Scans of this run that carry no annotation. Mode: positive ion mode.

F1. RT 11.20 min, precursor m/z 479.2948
128.9533 22
152.8501 10
213.1473 12
307.9477 11
308.1935 14
318.0792 10
318.2394 17
367.2677 100
392.2570 17
417.0419 8

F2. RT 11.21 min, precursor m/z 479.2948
213.1938 9
307.3781 9
318.3380 19
325.2509 9
367.3464 100
392.3684 29
405.4338 12
419.2997 27
433.4319 13
443.4568 11
444.2948 12
447.3783 9
461.4125 92
462.4478 35

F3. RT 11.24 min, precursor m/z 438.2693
318.2265 49
319.1695 4
356.2253 5
378.2097 9
383.2457 5
392.2757 8
393.3385 49
402.2589 7
403.3681 6
420.2610 34
421.2419 100

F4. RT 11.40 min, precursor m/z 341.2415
128.0421 12
166.1367 7
182.0867 26
219.0504 45
223.2112 6
269.1922 34
278.3086 18
287.1925 5
288.1935 5
293.2224 41
294.2217 12
323.2616 50
324.2531 100
338.2425 7

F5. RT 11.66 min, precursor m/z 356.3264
91.0539 29
117.0930 27
135.0799 43
149.0594 91
150.0636 51
177.0904 29
178.9073 26
199.0572 29
240.8654 30
267.9969 26
300.1703 30
318.2392 100
328.0569 30
338.3077 49

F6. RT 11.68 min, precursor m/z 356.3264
189.1858 13
191.0532 9
255.2906 8
268.0316 7
284.1411 13
296.3325 10
300.2011 8
301.1071 9
311.2195 12
318.3247 28
320.3758 9
321.2860 10
338.2307 100
339.1967 44

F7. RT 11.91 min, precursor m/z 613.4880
316.1628 6
318.2610 100
357.1111 8
474.3309 6
501.2641 6
553.3638 11
555.4585 4
568.4242 4
595.5920 16
596.5039 7

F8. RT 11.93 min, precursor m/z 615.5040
318.3594 29
320.2579 100
368.8246 12
476.4651 20
502.5413 26
503.6532 24
531.3208 18
555.3956 25
556.2609 12
557.5076 16
579.7619 10
580.6114 12
597.6331 44
598.6246 18

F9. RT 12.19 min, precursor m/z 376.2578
209.2193 6
275.2648 6
292.2221 69
293.2107 63
294.2357 6
302.2419 29
306.2075 14
318.3905 15
319.2510 33
320.1643 100
358.3795 75
359.3224 17

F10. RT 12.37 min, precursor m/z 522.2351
406.3524 10
410.2313 10
435.2316 9
440.2763 12
449.1655 66
462.3372 43
463.5322 13
464.3671 33
478.0902 13
487.4226 10
503.3770 21
504.3923 100
505.3852 66
513.7218 13

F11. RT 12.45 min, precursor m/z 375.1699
263.0465 26
319.1089 100
375.1716 99

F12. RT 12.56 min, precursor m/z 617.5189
319.3770 8
320.2876 100
477.5658 7
487.4159 5
532.3120 22
533.3392 7
545.3845 8
557.2573 6
559.4467 38
571.1893 7
581.6207 6
599.5390 25
600.6046 36
601.4942 16

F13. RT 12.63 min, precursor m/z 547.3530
362.3495 13
391.3644 5
435.3687 7
448.3384 5
471.4144 14
487.3265 100
488.3480 15
489.2375 18
491.2610 8
503.3280 5
511.4843 5
512.3044 9
529.3818 35
530.2901 23

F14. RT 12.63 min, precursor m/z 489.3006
195.0363 4
320.1107 5
321.1145 6
375.1714 11
376.1749 63
377.1775 100
432.2373 8
433.2404 43

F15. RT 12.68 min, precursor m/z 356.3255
149.0597 6
150.0626 4
233.1163 10
234.1200 17
282.1294 5
284.2296 6
302.2395 5
310.1885 5
318.2396 100
338.3013 5

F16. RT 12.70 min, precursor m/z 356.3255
233.1586 13
234.1168 20
284.3251 27
300.2452 9
302.3211 4
310.2829 9
313.2622 5
318.2148 100
320.3181 16
338.2613 64
339.2458 19

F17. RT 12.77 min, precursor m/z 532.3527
319.1086 4
375.1714 100
431.2335 86
487.2963 32
532.3500 5

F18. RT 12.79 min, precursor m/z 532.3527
431.2201 28
487.3020 100
515.4601 8

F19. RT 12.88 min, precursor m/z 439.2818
231.1054 7
351.3551 5
379.3151 4
393.3420 10
403.3858 6
411.3437 8
421.3246 100
422.3873 6

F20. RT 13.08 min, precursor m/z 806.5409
320.2553 79
509.2775 100
719.4632 5

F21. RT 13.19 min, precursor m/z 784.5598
263.1963 16
280.3309 100
297.2798 52
320.3234 12
431.4309 23
487.2773 97
577.6724 21
585.4745 29
697.5239 19
699.3930 12
724.5616 25
740.5016 29
766.4738 46
767.6146 49

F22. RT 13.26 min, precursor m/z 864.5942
320.3752 24
509.4521 26
531.3745 13
567.4035 100
580.3956 19
679.7820 47
766.5736 19
777.6670 30
780.1207 25
803.9155 12
806.0187 34
806.7121 81
846.8596 26
847.7366 39

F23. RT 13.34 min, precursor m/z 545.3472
207.0296 32
253.1703 24
265.2551 34
268.2409 28
298.1514 28
429.3594 24
431.3222 43
433.4842 21
457.2932 28
460.3032 31
483.5395 28
487.4522 63
526.9716 89
527.6624 100

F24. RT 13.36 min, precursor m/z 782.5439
279.2523 12
296.2389 100
487.3855 5
764.6422 12

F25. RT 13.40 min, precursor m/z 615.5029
318.2170 100
319.3694 12
334.2444 6
389.4022 5
390.4247 5
475.5187 6
503.5883 4
531.3987 41
555.4430 8
597.5345 10
598.5222 17
599.3786 10

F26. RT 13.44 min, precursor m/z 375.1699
263.0465 46
319.1089 100
375.1718 59

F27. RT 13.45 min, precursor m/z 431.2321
263.0464 39
319.1088 100
375.1715 71

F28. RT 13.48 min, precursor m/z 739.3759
253.1761 20
442.2648 17
444.2396 12
509.4680 10
531.4288 19
540.2325 14
545.4905 100
641.6415 10
679.4909 16
681.4833 16
694.8469 11
717.9683 10
721.5844 30
722.3940 18

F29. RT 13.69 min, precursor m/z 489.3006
319.1091 5
320.1121 14
321.1147 15
335.2536 6
375.1713 9
376.1748 64
377.1774 100
377.2525 16
432.2385 5
433.2402 14

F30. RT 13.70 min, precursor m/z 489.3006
376.1916 8
377.1857 17
432.3071 35
433.2267 100

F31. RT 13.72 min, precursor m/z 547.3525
362.2142 4
475.5291 6
487.3616 100
488.4470 7
489.5050 5
529.3558 22
530.4604 17
538.6372 20

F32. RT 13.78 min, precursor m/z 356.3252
255.1849 11
256.1632 9
283.2250 30
284.2700 70
296.2511 10
298.2171 8
299.2121 9
302.1335 10
313.1741 24
318.2910 28
320.2928 24
337.2508 8
338.2621 100
339.3141 21

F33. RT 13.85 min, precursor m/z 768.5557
319.1085 4
375.1711 63
376.1744 100
377.1771 48
431.2329 43
432.2366 89
433.2398 56
487.2954 7
488.2987 22
489.3019 19

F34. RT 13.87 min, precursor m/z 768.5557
375.1685 5
376.1940 8
431.2631 14
432.2952 27
433.2859 16
487.3147 35
488.3630 100
489.3489 79

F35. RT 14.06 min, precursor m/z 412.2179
257.0891 6
298.0789 4
313.1518 18
355.1493 100
356.1573 52
412.2196 22

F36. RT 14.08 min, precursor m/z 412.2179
313.1853 10
355.2162 38
356.1840 100
369.2722 15

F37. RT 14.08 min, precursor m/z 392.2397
306.1801 18
307.1837 53
308.1861 54
364.2502 2
374.2426 5
392.2437 100

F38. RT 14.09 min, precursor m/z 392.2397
289.1781 5
290.1694 13
306.2019 29
307.1933 100
308.1786 82
309.1329 9
363.2808 5
364.3394 4
374.2775 71

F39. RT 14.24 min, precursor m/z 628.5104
474.4673 13
489.4556 15
515.5048 5
516.4791 100
517.4701 20
526.3857 4
543.5083 8
544.5384 6
611.5274 7
613.6600 4

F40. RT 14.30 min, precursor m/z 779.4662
481.1539 28
482.1541 39
579.2407 28
594.6153 46
649.4832 55
682.0760 47
694.4139 89
695.1766 73
716.3107 50
719.1758 64
721.5793 44
743.2639 58
757.8471 78
761.7621 100

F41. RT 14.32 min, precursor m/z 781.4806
251.1267 15
390.2291 100
486.3638 17
557.7746 16
649.7158 15
694.0276 15
696.4525 21
697.3835 20
721.7593 19
723.9348 17
737.0964 21
750.1247 23
763.7997 63
764.6857 46

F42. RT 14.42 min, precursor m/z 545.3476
266.1769 34
339.1638 11
425.4471 15
461.1996 17
469.1989 15
484.2658 28
485.1359 19
486.0351 16
486.9116 20
487.6842 19
509.7845 11
526.9279 28
527.6075 100
528.5167 41

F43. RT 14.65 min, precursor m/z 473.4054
248.2014 27
361.4240 14
388.1941 17
388.9908 11
413.2719 33
415.3975 22
417.3365 47
427.3901 17
429.3500 15
431.4050 34
432.1501 11
448.4199 11
455.4896 100
456.4442 51

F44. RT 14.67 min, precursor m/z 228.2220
157.1180 4
192.1389 25
193.1394 39
210.2084 45
211.1740 100

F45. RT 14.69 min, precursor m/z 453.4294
226.1750 52
227.1942 100
228.2053 54
312.3190 5
379.3847 5
393.2677 8
395.2503 4
435.3786 18
436.3619 10
453.4245 21

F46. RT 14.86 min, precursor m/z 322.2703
321.1109 1
321.1442 1
321.1803 1
321.1942 1
321.2350 36
321.2641 33
322.1402 1
322.1735 1
322.1906 1
322.2703 100
322.3292 1
322.3467 1
322.3640 1
322.3992 1

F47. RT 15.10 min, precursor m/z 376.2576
293.2329 13
302.2384 8
319.1614 28
320.1713 100
358.3245 13

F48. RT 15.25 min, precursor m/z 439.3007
209.1991 8
214.2108 51
226.1702 100
307.3615 7
321.3602 4
323.3434 4
367.3447 14
379.4280 12
381.3386 5
383.2712 8
393.4557 10
395.2221 8
421.3619 35
422.4075 13

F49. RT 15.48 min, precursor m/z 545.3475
184.0730 100
185.0765 17
266.1353 5
545.3425 7

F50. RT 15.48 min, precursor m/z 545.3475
184.0213 100
185.0573 17
266.2124 9
369.2766 6
485.4630 7
486.4551 5
526.4248 42
527.4375 72

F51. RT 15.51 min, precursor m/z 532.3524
319.1086 17
375.1714 100
431.2337 20
532.3511 15

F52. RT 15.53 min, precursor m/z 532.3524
431.2215 27
487.3147 100
532.3521 21

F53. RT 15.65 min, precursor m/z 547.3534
487.3190 16
505.3095 8
529.4571 15
530.4717 100

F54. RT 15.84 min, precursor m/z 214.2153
88.0148 96
97.1101 13
100.1180 14
101.9797 100
109.0132 15
116.1328 43
130.1514 22
144.8258 11
157.1107 36
161.0537 29
172.1623 31
179.2248 74
196.1703 36
197.1573 80

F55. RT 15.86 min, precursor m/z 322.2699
149.1174 5
198.1053 11
238.2885 5
250.2463 6
261.2733 7
262.2432 6
264.2424 6
266.2422 12
286.3481 8
287.2961 13
290.2992 5
303.2970 35
304.2918 96
305.2745 100

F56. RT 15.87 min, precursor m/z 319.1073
263.0463 100
319.1089 29

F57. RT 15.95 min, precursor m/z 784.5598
243.0775 29
245.2257 25
263.2361 48
280.2625 23
281.2470 18
299.1397 44
337.1192 100
375.1714 95
431.2333 31
549.3691 31
566.3954 25
599.3481 28
655.4113 28
699.2776 32

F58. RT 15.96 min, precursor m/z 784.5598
263.1771 5
280.1851 6
281.1807 5
298.1940 100
487.2809 22
728.5110 50
766.5005 54

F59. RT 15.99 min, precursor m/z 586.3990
431.3393 16
487.3529 100
525.4006 11
526.4036 69
527.3105 8
528.5448 7
530.3577 7
544.3443 11
545.3523 10
551.5024 5
563.2056 6
567.4286 5
568.5591 44
569.4846 49

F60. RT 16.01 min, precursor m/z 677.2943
409.2943 7
471.1922 27
472.2664 5
621.3405 100
622.3315 36

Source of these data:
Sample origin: Homo sapiens
Mass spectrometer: LTQ Orbitrap Velos
Material: Calu-3 2B4 cells
Method: lipidomics, positive mode
Treatment: MERS-CoV delta35 mutant infection
Time: 18 hours
Dataset: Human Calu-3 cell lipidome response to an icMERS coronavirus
